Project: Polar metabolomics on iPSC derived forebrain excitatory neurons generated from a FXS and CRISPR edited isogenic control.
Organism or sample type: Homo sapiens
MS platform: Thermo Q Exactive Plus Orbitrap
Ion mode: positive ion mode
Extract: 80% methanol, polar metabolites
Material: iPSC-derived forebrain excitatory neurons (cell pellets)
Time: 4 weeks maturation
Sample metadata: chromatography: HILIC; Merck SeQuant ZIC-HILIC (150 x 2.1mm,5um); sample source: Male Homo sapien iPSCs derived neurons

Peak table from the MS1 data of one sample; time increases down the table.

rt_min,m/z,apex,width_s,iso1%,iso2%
1.68,125.082,2.2e5,111,-,-
1.68,206.154,2.1e5,48,-,-
1.68,180.129,4.9e4,36,-,-
1.68,187.144,4.1e4,102,-,-
1.68,180.149,3.1e4,9,-,-
1.68,150.027,2.8e4,12,-,-
1.68,164.101,2.7e4,15,-,-
1.70,124.076,1.4e5,99,-,-
1.70,225.131,1.0e5,65,-,-
1.70,118.083,8.7e4,28,-,-
1.70,131.126,8.0e4,76,-,-
1.70,208.133,5.4e4,58,-,-
1.70,134.118,5.2e4,35,-,-
1.70,160.076,5.1e4,76,-,-
1.70,164.071,4.6e4,32,-,-
1.70,185.092,4.4e4,95,-,-
1.70,142.061,4.1e4,12,-,-
1.70,147.092,3.8e4,22,-,-
1.70,152.118,3.5e4,45,-,-
1.70,200.093,3.4e4,17,-,-
1.70,206.118,3.2e4,6,-,-
1.70,170.165,3.1e4,15,-,-
1.70,127.062,3.1e4,28,-,-
1.70,157.061,2.7e4,6,-,-
1.72,150.066,1.1e5,112,-,-
1.72,222.112,7.3e4,19,-,-
1.72,252.048,5.4e4,84,-,-
1.72,223.075,4.0e4,20,-,-
1.72,203.093,3.8e4,23,-,-
1.72,206.067,3.1e4,13,-,-
1.75,163.133,5.1e4,44,-,-
1.77,131.082,6.8e4,102,-,-
1.77,388.342,3.4e4,10,-,-
1.80,199.217,9.4e4,16,-,-
1.80,214.099,6.9e4,64,-,-
1.80,212.105,5.6e4,6,-,-
1.80,177.033,4.7e4,13,-,-
1.80,160.087,4.4e4,35,-,-
1.82,222.116,2.0e5,9,-,-
1.82,240.142,8.4e4,38,-,-
1.85,887.563,2.9e5,9,-,-
1.85,888.571,2.8e5,7,45,-
1.85,788.544,2.4e5,9,54,-
1.85,577.519,1.8e5,9,-,-
1.85,862.557,1.4e5,10,-,-
1.85,836.543,1.3e5,7,-,-
1.85,810.527,1.2e5,6,-,-
1.85,866.589,1.1e5,6,-,-
1.85,475.297,9.1e4,6,-,-
1.85,860.542,7.8e4,6,-,-
1.85,212.085,7.4e4,10,-,-
1.87,487.297,3.3e5,10,28,-
1.87,625.519,3.2e5,9,41,-
1.87,762.529,2.3e5,10,37,-
1.87,902.575,1.5e5,6,54,-
1.87,655.566,1.5e5,7,-,-
1.87,721.506,1.2e5,6,-,-
1.87,599.504,1.1e5,6,-,-
1.87,561.451,1.0e5,7,-,-
1.87,339.289,8.2e4,9,-,-
1.87,282.279,6.6e4,7,-,-
1.89,219.174,4.1e5,9,18,-
1.89,566.551,4.0e5,9,39,-
1.89,73.717,3.8e5,7,-,-
1.89,778.574,3.5e5,11,55,-
1.89,531.441,3.0e5,11,32,-
1.89,549.451,2.8e5,10,-,-
1.89,780.589,2.7e5,27,57,-
1.89,493.389,2.3e5,7,-,-
1.89,735.524,2.1e5,6,-,-
1.89,740.522,2.0e5,11,-,-
1.89,81.394,1.9e5,9,-,-
1.89,742.537,1.9e5,14,57,-
1.89,73.828,1.7e5,9,-,-
1.89,536.504,1.6e5,6,-,-
1.89,75.609,1.4e5,6,-,-
1.89,563.467,1.3e5,7,-,-
1.89,818.569,1.3e5,6,-,-
1.89,662.572,1.3e5,7,-,-
1.89,628.195,1.3e5,9,-,-
1.89,637.305,1.2e5,7,-,-
1.89,702.213,1.2e5,6,106,-
1.89,85.394,1.1e5,6,-,-
1.89,73.716,9.0e4,6,-,-
1.89,822.600,6.7e4,6,-,-
1.92,744.553,3.6e5,21,49,-
1.92,269.226,3.5e5,21,-,-
1.92,654.332,3.2e5,9,-,-
1.92,430.380,2.9e5,9,40,-
1.92,429.373,2.6e5,9,-,-
1.92,431.179,2.6e5,19,-,-
1.92,565.567,2.1e5,9,-,-
1.92,716.522,1.9e5,21,58,-
1.92,860.615,1.8e5,10,64,-
1.92,760.514,1.3e5,9,-,-
1.92,862.630,1.3e5,7,-,-
1.92,190.159,1.2e5,9,-,-
1.92,192.175,1.2e5,6,-,-
1.92,554.175,1.1e5,6,-,-
1.92,447.347,1.0e5,7,-,-
1.92,182.190,8.4e4,30,-,-
1.92,703.215,6.3e4,6,-,-
1.94,772.584,4.0e5,17,40,-
1.94,466.175,3.7e5,11,-,-
1.94,832.584,2.9e5,13,42,-
1.94,90.066,2.8e5,11,-,-
1.94,87.400,2.6e5,17,-,-
1.94,86.952,2.5e5,10,-,-
1.94,449.149,2.4e5,10,-,-
1.94,858.600,2.1e5,10,-,-
1.94,744.589,1.8e5,20,-,-
1.94,84.397,1.8e5,9,-,-
1.94,89.842,1.6e5,10,-,-
1.94,794.605,1.5e5,11,-,-
1.94,766.574,1.5e5,10,-,-
1.94,87.176,1.5e5,11,-,-
1.94,87.063,1.4e5,6,-,-
1.94,371.101,1.3e5,9,-,-
1.94,740.558,1.3e5,7,-,-
1.94,87.511,1.3e5,16,-,-
1.94,419.315,1.2e5,7,-,-
1.94,90.178,1.2e5,9,-,-
1.94,804.552,1.1e5,7,-,-
1.94,864.646,8.1e4,9,-,-
1.96,81.394,3.9e5,11,-,-
1.96,728.522,3.0e5,14,41,-
1.96,125.000,2.5e5,16,-,-
1.96,742.574,2.4e5,20,50,-
1.96,78.504,1.9e5,14,-,-
1.96,384.772,1.8e5,9,-,-
1.96,399.250,1.7e5,9,-,-
1.96,81.506,1.7e5,13,-,-
1.96,338.341,1.6e5,7,-,-
1.96,367.336,1.6e5,9,-,-
1.96,728.558,1.5e5,16,-,-
1.96,226.180,1.5e5,9,-,-
1.96,386.196,1.4e5,6,-,-
1.96,401.172,1.3e5,6,-,-
1.96,352.321,1.3e5,6,-,-
1.96,87.624,1.1e5,16,-,-
1.96,89.954,7.7e4,6,-,-
1.99,774.599,3.0e5,21,46,-
1.99,383.279,2.9e5,10,-,-
1.99,532.384,2.4e5,13,-,-
1.99,81.730,2.3e5,16,-,-
1.99,84.508,2.2e5,11,-,-
1.99,421.317,2.1e5,11,-,-
1.99,494.370,2.0e5,7,-,-
1.99,452.249,1.9e5,10,-,-
1.99,341.174,1.6e5,10,-,-
1.99,256.850,1.6e5,9,-,-
1.99,436.254,1.5e5,10,-,-
1.99,830.568,1.1e5,9,-,-
2.01,415.211,4.0e5,9,-,-
2.01,295.227,3.1e5,11,-,-
2.01,293.191,2.6e5,10,-,-
2.01,416.228,2.5e5,10,-,-
2.01,748.582,2.4e5,17,-,-
2.01,747.608,2.3e5,20,-,-
2.01,297.242,2.2e5,13,-,-
2.01,309.206,2.1e5,10,-,-
2.01,352.305,2.0e5,9,-,-
2.01,359.163,1.8e5,6,-,-
2.01,237.185,1.7e5,16,-,-
2.01,396.331,1.6e5,7,-,-
2.01,335.279,1.6e5,9,-,-
2.01,95.050,1.4e5,14,-,-
2.01,293.211,1.4e5,9,-,-
2.04,362.217,3.2e5,14,-,-
2.04,764.605,2.9e5,24,-,-
2.04,358.222,2.8e5,10,-,-
2.04,449.346,2.7e5,17,-,-
2.04,720.552,2.6e5,20,44,-
2.04,311.185,2.6e5,13,-,-
2.04,392.228,2.4e5,16,-,-
2.04,413.176,2.4e5,11,-,-
2.04,346.222,2.4e5,11,-,-
2.04,678.506,2.3e5,17,-,-
2.04,474.248,2.1e5,9,-,-
2.04,344.243,2.0e5,11,-,-
2.04,325.201,2.0e5,11,-,-
2.04,283.190,1.9e5,6,-,-
2.04,430.203,1.9e5,7,-,-
2.04,491.189,1.8e5,9,-,-
2.04,415.320,1.5e5,17,-,-
2.04,558.319,1.2e5,7,-,-
2.04,307.133,1.2e5,20,-,-
2.06,385.164,4.0e5,11,-,-
2.06,460.269,3.6e5,11,-,-
2.06,291.253,3.1e5,9,-,-
2.06,425.136,2.7e5,9,-,-
2.06,253.180,2.7e5,10,-,-
2.06,304.175,2.5e5,10,-,-
2.06,132.081,2.5e5,16,-,-
2.06,376.233,2.5e5,10,-,-
2.06,93.070,2.4e5,16,-,-
2.06,129.055,2.3e5,17,-,-
2.06,111.044,2.1e5,19,-,-
2.06,364.233,2.0e5,19,-,-
2.06,720.588,1.9e5,23,-,-
2.06,97.028,1.9e5,7,-,-
2.06,223.133,1.8e5,23,-,-
2.06,360.237,1.8e5,9,-,-
2.06,446.274,1.6e5,9,-,-
2.06,237.148,1.4e5,24,-,-
2.06,251.200,1.4e5,13,-,-
2.06,420.259,1.2e5,9,-,-
2.06,383.331,1.1e5,16,-,-
2.08,209.060,4.1e5,10,-,-
2.08,532.341,3.9e5,10,-,-
2.08,99.044,3.9e5,16,-,-
2.08,123.117,3.6e5,13,-,-
2.08,125.096,3.5e5,13,-,-
2.08,249.112,3.4e5,14,-,-
2.08,701.558,3.4e5,10,-,-
2.08,336.201,3.3e5,20,-,-
2.08,99.081,3.1e5,19,-,-
2.08,549.543,3.0e5,34,-,-
2.08,675.543,3.0e5,13,45,-
2.08,119.086,2.8e5,14,-,-
2.08,167.107,2.7e5,17,-,-
2.08,689.559,2.6e5,17,58,-
2.08,717.589,2.6e5,17,-,-
2.08,302.196,2.4e5,17,-,-
2.08,253.143,2.3e5,16,-,-
2.08,135.080,1.9e5,13,-,-
2.08,244.154,1.9e5,6,-,-
2.08,145.101,1.8e5,10,-,-
2.08,197.117,1.8e5,17,-,-
2.08,83.050,1.6e5,24,-,-
2.08,185.117,1.6e5,20,-,-
2.08,235.169,1.5e5,7,-,-
2.08,207.138,1.3e5,20,-,-
2.08,355.154,1.2e5,11,-,-
2.11,177.091,3.4e5,19,-,-
2.11,528.308,3.3e5,11,-,-
2.11,139.112,3.1e5,23,-,-
2.11,251.164,2.9e5,10,-,-
2.11,419.170,2.9e5,11,-,-
2.11,267.159,2.8e5,16,-,-
2.11,380.227,2.7e5,11,-,-
2.11,239.128,2.6e5,17,-,-
2.11,176.995,2.6e5,9,-,-
2.11,117.055,2.6e5,6,-,-
2.11,117.535,2.6e5,9,-,-
2.11,71.050,2.5e5,6,-,-
2.11,548.334,2.5e5,11,-,-
2.11,239.164,2.2e5,11,-,-
2.11,229.143,2.1e5,17,-,-
2.11,171.102,2.1e5,16,-,-
2.11,81.070,2.1e5,16,-,-
2.11,235.133,2.0e5,17,-,-
2.11,279.159,2.0e5,16,-,-
2.11,140.011,2.0e5,14,-,-
2.11,268.175,1.9e5,10,-,-
2.11,193.159,1.8e5,20,-,-
2.11,546.524,1.7e5,29,-,-
2.11,135.117,1.7e5,21,-,-
2.11,257.138,1.7e5,11,-,-
2.11,149.132,1.6e5,13,-,-
2.11,263.091,1.6e5,10,-,-
2.11,181.086,1.5e5,9,-,-
2.11,385.346,1.4e5,16,-,-
2.11,78.174,1.4e5,14,-,-
2.11,137.059,1.4e5,19,-,-
2.11,322.186,1.3e5,9,-,-
2.11,197.153,1.3e5,13,-,-
2.11,213.148,1.1e5,20,-,-
2.11,143.107,1.0e5,11,-,-
2.13,211.133,3.9e5,17,-,-
2.13,344.185,3.6e5,10,-,-
2.13,207.101,3.4e5,10,-,-
2.13,309.148,3.4e5,13,-,-
2.13,251.128,2.9e5,17,-,-
2.13,127.075,2.6e5,13,-,-
2.13,480.308,2.3e5,11,-,-
2.13,190.159,1.8e5,17,-,-
2.13,165.127,1.5e5,21,-,-
2.13,163.075,1.5e5,13,-,-
2.13,157.086,1.4e5,14,-,-
2.13,276.180,1.4e5,13,-,-
2.15,137.096,3.5e5,20,-,-
2.15,235.154,3.2e5,9,-,-
2.15,153.091,3.1e5,19,-,-
2.15,257.057,3.0e5,7,-,-
2.15,107.086,2.8e5,20,-,-
2.15,209.117,2.6e5,17,-,-
2.15,85.065,2.3e5,16,-,-
2.15,332.206,2.2e5,16,-,-
2.15,221.117,2.2e5,17,-,-
2.15,262.165,2.2e5,16,-,-
2.15,119.035,2.0e5,9,-,-
2.15,961.260,2.0e5,7,-,-
2.15,181.122,2.0e5,24,-,-
2.15,161.132,1.9e5,7,-,-
2.15,241.143,1.7e5,23,-,-
2.15,71.048,1.7e5,6,-,-
2.15,288.180,1.5e5,21,-,-
2.15,630.618,1.5e5,30,-,-
2.15,183.138,1.3e5,17,-,-
2.18,448.232,3.3e5,17,-,-
2.18,188.128,3.1e5,9,-,-
2.18,193.122,3.0e5,17,-,-
2.18,100.076,2.6e5,23,-,-
2.18,518.493,2.3e5,21,-,-
2.18,209.154,1.8e5,23,-,-
2.18,215.128,1.4e5,22,-,-
2.18,281.175,1.4e5,20,-,-
2.20,454.293,3.5e5,11,-,-
2.20,101.060,3.2e5,23,-,-
2.20,179.107,2.7e5,21,-,-
2.20,408.187,2.5e5,10,-,-
2.20,155.107,2.5e5,23,-,-
2.20,109.065,2.5e5,21,-,-
2.20,506.493,2.4e5,16,-,-
2.20,813.683,2.4e5,20,-,-
2.20,151.112,2.3e5,20,-,-
2.20,292.175,2.3e5,9,-,-
2.20,271.154,2.0e5,23,-,-
2.20,219.101,1.9e5,14,-,-
2.20,502.498,1.9e5,21,-,-
2.20,225.112,1.5e5,22,-,-
2.20,492.477,1.5e5,21,-,-
2.23,161.128,3.9e5,14,-,-
2.23,227.128,3.4e5,23,-,-
2.23,141.091,3.2e5,23,-,-
2.23,218.154,3.1e5,10,-,-
2.23,131.070,2.2e5,19,-,-
2.23,221.153,1.6e5,19,-,-
2.23,534.524,1.4e5,31,-,-
2.23,798.597,1.3e5,7,-,-
2.23,192.102,1.3e5,16,-,-
2.25,290.158,3.2e5,6,-,-
2.25,278.159,2.7e5,7,-,-
2.25,314.217,1.7e5,10,-,-
2.25,200.165,1.7e5,9,-,-
2.25,324.202,1.7e5,9,-,-
2.25,285.094,1.5e5,7,-,-
2.25,169.122,1.3e5,21,-,-
2.25,217.122,1.3e5,6,-,-
2.25,243.122,1.3e5,14,-,-
2.27,161.096,3.6e5,21,-,-
2.27,204.138,3.3e5,10,-,-
2.27,144.102,3.0e5,17,-,-
2.27,139.075,2.8e5,27,-,-
2.27,234.149,2.5e5,10,-,-
2.27,352.233,2.2e5,10,-,-
2.27,246.139,2.0e5,13,-,-
2.27,494.324,1.9e5,11,-,-
2.27,125.060,1.6e5,20,-,-
2.27,133.101,1.6e5,27,-,-
2.27,628.382,1.5e5,11,-,-
2.27,230.175,1.4e5,7,-,-
2.27,564.359,1.2e5,10,-,-
2.27,522.524,9.7e4,19,-,-
2.27,738.447,7.9e4,10,-,-
2.30,159.117,2.2e5,10,-,-
2.30,291.120,2.0e5,7,-,-
2.30,230.248,1.2e5,7,-,-
2.30,360.201,1.2e5,9,-,-
2.30,694.421,1.1e5,10,-,-
2.30,163.075,8.9e4,14,-,-
2.32,183.102,3.5e5,19,-,-
2.32,476.306,3.3e5,10,-,-
2.32,468.308,1.0e5,9,-,-
2.32,308.149,6.5e4,6,-,-
2.34,180.175,2.3e5,7,-,-
2.34,121.086,2.1e5,9,-,-
2.34,220.133,2.0e5,20,-,-
2.34,198.185,2.0e5,9,-,-
2.34,208.170,1.5e5,9,-,-
2.34,223.119,1.3e5,10,-,-
2.34,266.173,1.2e5,7,-,-
2.34,365.207,1.2e5,91,-,-
2.34,134.089,1.2e5,12,-,-
2.34,163.148,8.7e4,6,-,-
2.37,432.280,4.0e5,9,-,-
2.37,254.196,3.9e5,12,-,-
2.37,343.295,2.9e5,9,-,-
2.37,145.101,1.0e5,10,-,-
2.37,142.123,9.0e4,32,-,-
2.37,213.112,8.2e4,13,-,-
2.37,259.154,6.5e4,7,-,-
2.39,182.058,3.7e5,7,-,-
2.39,190.032,3.4e5,9,-,-
2.39,206.058,2.3e5,7,-,-
2.39,462.212,2.0e5,7,-,-
2.39,202.216,9.8e4,12,-,-
2.42,247.094,4.1e5,13,-,-
2.42,434.181,2.3e5,9,-,-
2.42,182.139,1.5e5,6,-,-
2.42,239.106,1.3e5,19,-,-
2.42,611.189,1.1e5,6,-,-
2.42,156.138,1.0e5,12,-,-
2.42,197.165,9.0e4,9,-,-
2.42,170.065,9.0e4,65,-,-
2.42,166.123,7.7e4,9,-,-
2.44,149.096,4.1e5,10,-,-
2.44,212.164,3.1e5,7,-,-
2.44,266.161,1.8e5,7,-,-
